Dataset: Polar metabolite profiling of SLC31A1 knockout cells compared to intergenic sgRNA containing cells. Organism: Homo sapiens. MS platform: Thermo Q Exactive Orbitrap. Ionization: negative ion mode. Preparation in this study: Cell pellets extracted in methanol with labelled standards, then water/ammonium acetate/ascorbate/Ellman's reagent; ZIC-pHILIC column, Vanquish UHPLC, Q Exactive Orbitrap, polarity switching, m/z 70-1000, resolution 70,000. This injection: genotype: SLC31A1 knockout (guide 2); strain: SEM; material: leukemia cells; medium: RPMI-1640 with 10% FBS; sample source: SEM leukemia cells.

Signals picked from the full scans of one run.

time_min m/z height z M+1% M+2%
8.06 131.035 4.4e5 - - -
8.06 154.003 1.7e5 - - -
8.06 185.112 1.5e5 - - -
8.06 401.977 1.4e5 - - -
8.06 181.062 1.4e5 - - -
8.06 100.040 1.2e5 - - -
8.06 164.056 1.2e5 - - -
8.06 144.030 9.6e4 - - -
8.06 233.155 9.3e4 - - -
8.07 359.062 3.8e5 - - -
8.07 110.025 2.4e5 - - -
8.07 616.088 2.1e5 - - -
8.07 125.024 1.6e5 - - -
8.07 108.992 1.5e5 - - -
8.07 381.079 1.4e5 - - -
8.07 232.046 1.4e5 - - -
8.07 198.004 1.3e5 - - -
8.07 197.971 1.2e5 - - -
8.09 389.073 1.2e6 1 20 -
8.09 626.954 4.9e5 - - -
8.09 229.959 4.9e5 - - -
8.09 88.004 4.3e5 - - -
8.09 321.083 3.0e5 - - -
8.09 248.973 3.0e5 - - -
8.09 460.960 2.7e5 - - -
8.09 313.057 2.5e5 - - -
8.09 295.067 1.9e5 - - -
8.09 808.123 1.8e5 - - -
8.09 411.012 1.5e5 - - -
8.09 403.556 1.4e5 - - -
8.09 415.052 1.4e5 - - -
8.09 639.026 1.4e5 - - -
8.09 272.053 1.3e5 - - -
8.09 323.079 1.2e5 - - -
8.09 154.049 1.1e5 - - -
8.09 127.042 1.1e5 - - -
8.09 90.971 1.0e5 - - -
8.09 161.046 9.3e4 - - -
8.11 243.051 7.1e5 1 12 -
8.11 402.991 4.9e5 - - -
8.11 319.067 4.6e5 1 16 -
8.11 308.079 3.3e5 - - -
8.11 407.083 2.3e5 - - -
8.11 223.046 2.0e5 - - -
8.11 249.061 1.9e5 - - -
8.11 333.083 1.8e5 - - -
8.11 335.079 1.7e5 - - -
8.11 351.074 1.4e5 - - -
8.11 248.046 1.4e5 - - -
8.11 361.078 1.1e5 - - -
8.13 316.981 5.8e5 - - -
8.13 287.052 5.4e5 - - -
8.13 249.042 5.2e5 - - -
8.13 239.004 5.1e5 - - -
8.13 334.057 3.1e5 - - -
8.13 151.997 2.4e5 - - -
8.13 197.999 2.0e5 - - -
8.13 315.985 1.4e5 - - -
8.13 325.998 1.3e5 - - -
8.13 428.950 1.2e5 - - -
8.13 363.074 1.2e5 - - -
8.13 238.007 1.2e5 - - -
8.13 334.992 1.2e5 - - -
8.13 348.055 1.1e5 - - -
8.13 183.030 1.1e5 - - -
8.13 307.083 9.3e4 - - -
8.15 201.040 1.3e6 1 9 -
8.15 273.061 4.9e5 - - -
8.15 336.074 3.9e5 - - -
8.15 108.003 3.1e5 - - -
8.15 111.020 1.7e5 - - -
8.15 353.008 1.5e5 - - -
8.15 518.940 1.5e5 - - -
8.15 361.990 1.3e5 - - -
8.15 135.024 1.2e5 - - -
8.15 82.030 1.1e5 - - -
8.17 328.013 1.1e6 1 15 -
8.17 154.014 6.6e5 - - -
8.17 344.976 5.7e5 - - -
8.17 376.050 2.9e5 - - -
8.17 362.986 2.8e5 - - -
8.17 343.980 1.8e5 - - -
8.17 558.998 1.6e5 - - -
8.17 395.063 1.4e5 - - -
8.17 313.023 1.3e5 - - -
8.17 336.990 9.9e4 - - -
8.19 349.014 7.4e5 1 24 -
8.19 266.998 5.0e5 - - -
8.19 440.964 2.6e5 - - -
8.19 127.999 1.4e5 - - -
8.19 345.075 1.4e5 - - -
8.19 266.002 1.2e5 - - -
8.19 319.028 1.1e5 - - -
8.19 213.067 9.5e4 - - -
8.21 277.037 1.0e6 - - -
8.21 373.069 5.6e5 - - -
8.21 95.980 5.3e5 - - -
8.21 276.041 2.2e5 - - -
8.21 363.037 2.1e5 - - -
8.21 422.953 1.8e5 - - -
8.21 331.047 1.3e5 - - -
8.21 333.063 1.1e5 - - -
8.21 561.988 1.1e5 - - -
8.21 258.023 1.0e5 - - -
8.23 305.024 5.9e5 - - -
8.23 262.950 3.8e5 - - -
8.23 305.032 3.5e5 - - -
8.23 200.950 1.8e5 - - -
8.25 332.043 5.2e5 1 18 -
8.25 365.084 4.9e5 - - -
8.25 189.021 1.6e5 - - -
8.25 367.069 1.0e5 - - -
8.25 143.071 9.7e4 - - -
8.27 165.029 9.7e5 - - -
8.27 396.971 6.9e5 - - -
8.27 362.054 3.7e5 1 23 -
8.27 353.053 2.7e5 - - -
8.27 375.085 2.5e5 - - -
8.27 247.063 2.4e5 - - -
8.27 233.047 2.1e5 - - -
8.27 387.066 1.3e5 - - -
8.27 431.031 1.2e5 - - -
8.27 109.041 1.2e5 - - -
8.27 83.762 1.1e5 - - -
8.27 297.046 1.1e5 - - -
8.29 291.053 9.8e5 - - -
8.29 309.052 4.2e5 - - -
8.29 593.959 3.7e5 - - -
8.29 167.021 2.4e5 - - -
8.29 346.992 1.8e5 - - -
8.31 446.990 7.4e5 - - -
8.31 292.072 4.6e5 - - -
8.31 163.082 3.1e5 - - -
8.31 374.113 2.3e5 - - -
8.31 195.051 2.1e5 - - -
8.31 355.069 1.8e5 - - -
8.33 293.068 1.4e6 - - -
8.33 165.099 6.1e5 - - -
8.33 71.014 4.0e5 - - -
8.33 451.021 2.7e5 - - -
8.33 535.052 2.5e5 - - -
8.33 365.013 2.5e5 - - -
8.33 85.009 1.3e5 - - -
8.35 351.054 1.5e6 1 21 -
8.35 117.019 8.6e5 - - -
8.35 353.018 6.7e5 - - -
8.35 394.008 3.7e5 - - -
8.35 211.001 3.2e5 - - -
8.35 220.179 2.7e5 - - -
8.35 290.056 2.5e5 - - -
8.35 123.902 2.2e5 - - -
8.35 364.069 2.1e5 - - -
8.36 135.023 1.2e6 - - -
8.36 449.006 6.7e5 - - -
8.36 517.050 4.3e5 - - -
8.36 537.068 3.3e5 - - -
8.36 515.034 2.8e5 - - -
8.36 367.029 2.0e5 - - -
8.36 76.764 1.5e5 - - -
8.36 84.009 1.1e5 - - -
8.38 76.970 1.1e6 - - -
8.38 331.088 9.6e5 - - -
8.38 373.045 9.1e5 - - -
8.38 487.039 7.9e5 - - -
8.38 178.992 7.8e5 - - -
8.38 323.008 7.2e5 - - -
8.38 325.023 6.6e5 - - -
8.38 489.055 6.1e5 - - -
8.38 262.062 6.0e5 - - -
8.38 421.011 5.7e5 - - -
8.38 135.013 2.8e5 - - -
8.38 203.037 2.5e5 - - -
8.38 396.024 2.1e5 - - -
8.38 153.030 2.0e5 - - -
8.38 294.072 1.5e5 - - -
8.38 77.267 1.1e5 - - -
8.38 98.025 1.0e5 - - -
8.40 117.019 1.4e6 - - -
8.40 89.024 1.3e6 - - -
8.40 418.995 9.0e5 - - -
8.40 391.001 6.6e5 - - -
8.40 181.072 5.5e5 - - -
8.40 71.014 5.5e5 - - -
8.40 353.070 4.2e5 - - -
8.40 247.026 2.4e5 - - -
8.40 163.113 2.3e5 - - -
8.40 166.014 1.5e5 - - -
8.40 120.999 1.4e5 - - -
8.40 310.057 1.2e5 - - -
8.42 459.045 6.7e5 - - -
8.42 165.050 6.7e5 - - -
8.42 295.013 6.5e5 - - -
8.42 161.026 2.5e5 - - -
8.42 85.010 2.1e5 - - -
8.42 325.058 1.8e5 - - -
8.42 102.976 1.7e5 - - -
8.44 301.078 2.5e5 - - -
8.44 197.911 1.9e5 - - -
8.46 135.071 8.1e5 - - -
8.46 271.067 6.7e5 - - -
8.46 135.020 2.5e5 - - -
8.46 301.057 1.5e5 - - -
8.46 387.041 1.4e5 - - -
8.48 321.044 6.3e5 - - -
8.48 558.998 1.7e5 - - -
8.50 152.988 9.0e5 - - -
8.50 299.062 7.8e5 - - -
8.50 316.991 7.6e5 - - -
8.50 99.008 3.9e5 - - -
8.50 197.977 3.3e5 - - -
8.50 192.989 2.0e5 - - -
8.50 229.959 1.9e5 - - -
8.52 380.986 7.7e5 - - -
8.52 134.865 7.4e5 - - -
8.52 297.883 6.8e5 - - -
8.52 212.056 6.4e5 - - -
8.52 189.040 6.0e5 - - -
8.52 136.863 3.4e5 - - -
8.52 304.048 3.2e5 - - -
8.52 248.046 2.7e5 - - -
8.52 185.969 2.6e5 - - -
8.52 393.067 2.4e5 - - -
8.52 343.067 1.6e5 - - -
8.52 166.040 1.5e5 - - -
8.52 128.007 1.3e5 - - -
8.54 386.090 1.0e6 - - -
8.54 295.885 8.4e5 - - -
8.54 249.042 7.6e5 - - -
8.54 331.067 7.3e5 - - -
8.54 416.100 4.9e5 - - -
8.54 385.094 2.5e5 - - -
8.54 185.009 2.0e5 - - -
8.54 353.053 1.7e5 - - -
8.54 220.983 1.6e5 - - -
8.54 103.006 1.5e5 - - -
8.54 140.035 1.1e5 - - -
8.54 173.045 1.0e5 - - -
8.54 325.095 1.0e5 - - -
8.54 389.073 9.6e4 - - -
8.56 229.035 1.2e6 - - -
8.56 132.868 1.1e6 - - -
8.56 277.037 9.2e5 - - -
8.56 165.029 8.1e5 - - -
8.56 414.084 5.3e5 - - -
8.56 337.050 5.1e5 - - -
8.56 257.030 3.3e5 - - -
8.56 215.067 2.8e5 - - -
8.56 322.997 1.8e5 - - -
8.56 317.051 1.7e5 - - -
8.56 85.010 1.2e5 - - -
8.56 98.743 1.1e5 - - -
8.58 164.836 1.5e6 - - -
8.58 201.802 1.2e6 - - -
8.58 135.895 6.6e5 - - -
8.58 277.056 4.4e5 - - -
8.58 268.018 4.1e5 - - -
8.58 247.046 3.4e5 - - -
8.58 137.892 2.3e5 - - -
8.58 249.025 2.2e5 - - -
8.58 276.041 2.2e5 - - -
8.58 376.050 1.8e5 - - -
8.58 141.019 1.6e5 - - -
8.58 442.080 1.6e5 - - -
8.58 423.095 1.4e5 - - -
8.58 315.985 1.3e5 - - -
8.58 365.994 1.3e5 - - -
8.58 141.030 1.2e5 - - -
8.58 416.947 1.2e5 - - -
8.58 377.073 1.2e5 - - -
8.58 349.058 1.2e5 - - -
8.60 217.035 6.4e5 - - -
8.60 351.093 2.7e5 - - -
8.60 196.065 2.2e5 - - -
8.60 289.056 1.7e5 - - -
8.60 353.089 1.3e5 - - -
8.60 394.758 1.2e5 - - -
8.60 313.056 1.1e5 - - -
8.60 97.973 1.0e5 - - -
8.60 315.035 9.3e4 - - -
8.61 71.014 1.4e6 - - -
8.61 333.062 7.0e5 - - -
8.61 262.056 7.0e5 - - -
8.61 216.051 5.1e5 - - -
8.61 238.007 4.9e5 - - -
8.61 246.057 3.9e5 - - -
8.61 163.018 3.4e5 - - -
8.61 357.068 3.4e5 - - -
8.61 135.073 3.4e5 - - -
8.61 255.015 3.2e5 - - -
8.61 184.986 2.8e5 - - -
8.61 244.046 2.7e5 - - -
8.61 326.073 2.3e5 - - -
8.61 152.872 1.9e5 - - -
8.61 322.980 1.7e5 - - -
8.61 189.021 1.4e5 - - -
8.61 320.079 1.4e5 - - -
8.61 277.990 1.3e5 - - -
8.61 170.997 1.2e5 - - -
8.61 110.025 1.1e5 - - -
8.61 115.040 1.1e5 - - -
8.61 138.860 1.0e5 - - -
8.63 279.072 1.4e6 1 13 -
8.63 364.069 1.1e6 - - -
8.63 355.052 1.1e6 1 17 -
8.63 187.025 6.6e5 - - -
8.63 291.072 4.3e5 - - -
8.63 216.993 3.5e5 - - -
8.63 179.056 3.1e5 - - -
8.63 354.068 2.8e5 - - -
8.63 321.083 2.6e5 - - -
8.63 358.024 2.5e5 - - -
8.63 266.002 2.2e5 - - -
8.63 144.030 2.0e5 - - -
8.63 200.020 1.9e5 - - -
8.63 329.052 1.8e5 - - -
8.63 185.003 1.8e5 - - -
8.63 343.980 1.7e5 - - -
8.63 471.099 1.6e5 - - -
8.63 241.035 1.6e5 - - -
8.63 406.009 1.4e5 - - -
8.63 232.993 1.4e5 - - -
8.63 262.074 1.3e5 - - -
8.65 269.014 1.5e6 - - -
8.65 99.009 1.5e6 - - -
8.65 239.003 1.4e6 - - -
8.65 235.046 1.2e6 1 15 -
8.65 266.998 1.1e6 - - -
8.65 92.928 5.8e5 - - -
8.65 193.035 5.6e5 - - -
8.65 361.057 5.4e5 - - -
8.65 422.003 5.3e5 - - -
8.65 294.009 5.1e5 - - -
8.65 316.981 4.6e5 - - -
8.65 94.925 4.3e5 - - -
8.65 381.078 4.3e5 - - -
8.65 72.993 4.1e5 - - -
8.65 290.069 4.1e5 - - -
8.65 344.976 4.0e5 - - -
8.65 207.051 3.7e5 - - -
8.65 73.029 2.8e5 - - -
8.65 288.909 2.7e5 - - -
8.65 205.035 2.4e5 - - -
8.65 209.934 2.3e5 - - -
8.65 163.034 1.6e5 - - -
8.65 191.032 1.6e5 - - -
8.65 216.032 1.6e5 - - -
8.65 250.007 1.5e5 - - -
8.65 137.024 1.5e5 - - -
8.65 177.040 1.5e5 - - -
8.65 243.051 1.3e5 - - -
8.65 228.009 1.3e5 - - -
8.65 461.019 1.2e5 - - -
8.65 230.980 1.2e5 - - -
8.65 222.981 1.0e5 - - -
8.67 71.014 1.4e6 - - -
8.67 118.051 9.0e5 - - -
8.67 214.996 8.7e5 - - -
8.67 232.925 7.0e5 - - -
8.67 389.052 7.0e5 - - -
8.67 294.993 6.8e5 - - -
8.67 100.040 6.7e5 - - -
8.67 251.003 6.5e5 - - -
8.67 286.912 6.0e5 - - -
8.67 173.009 5.2e5 - - -
8.67 247.994 4.9e5 - - -
8.67 403.061 4.8e5 - - -
8.67 217.083 4.8e5 - - -
8.67 249.061 4.3e5 - - -
8.67 83.014 4.2e5 - - -
8.67 253.056 4.0e5 - - -
8.67 259.046 3.8e5 - - -
8.67 258.921 3.7e5 - - -
8.67 198.954 3.6e5 - - -
8.67 119.035 3.5e5 - - -
8.67 318.064 3.3e5 - - -
8.67 312.908 3.2e5 - - -
8.67 88.988 3.1e5 - - -
8.67 159.030 3.0e5 - - -
8.67 111.009 3.0e5 - - -
8.67 144.006 3.0e5 - - -
8.67 330.919 2.9e5 - - -
8.67 154.947 2.7e5 - - -
8.67 84.009 2.3e5 - - -
8.67 248.054 2.1e5 - - -
8.67 198.021 2.0e5 - - -
8.67 371.987 1.9e5 - - -
8.67 293.997 1.8e5 - - -
8.67 546.957 1.6e5 - - -
8.67 153.990 1.6e5 - - -
8.67 232.046 1.5e5 - - -
8.67 289.072 1.5e5 - - -
8.67 116.035 1.4e5 - - -
8.67 306.995 1.2e5 - - -
8.67 398.967 1.2e5 - - -
8.67 154.996 1.1e5 - - -
8.67 189.052 1.0e5 - - -
8.67 332.916 9.4e4 - - -
8.69 390.036 1.4e6 - - -
8.69 210.932 1.0e6 - - -
8.69 364.041 9.8e5 1 24 -
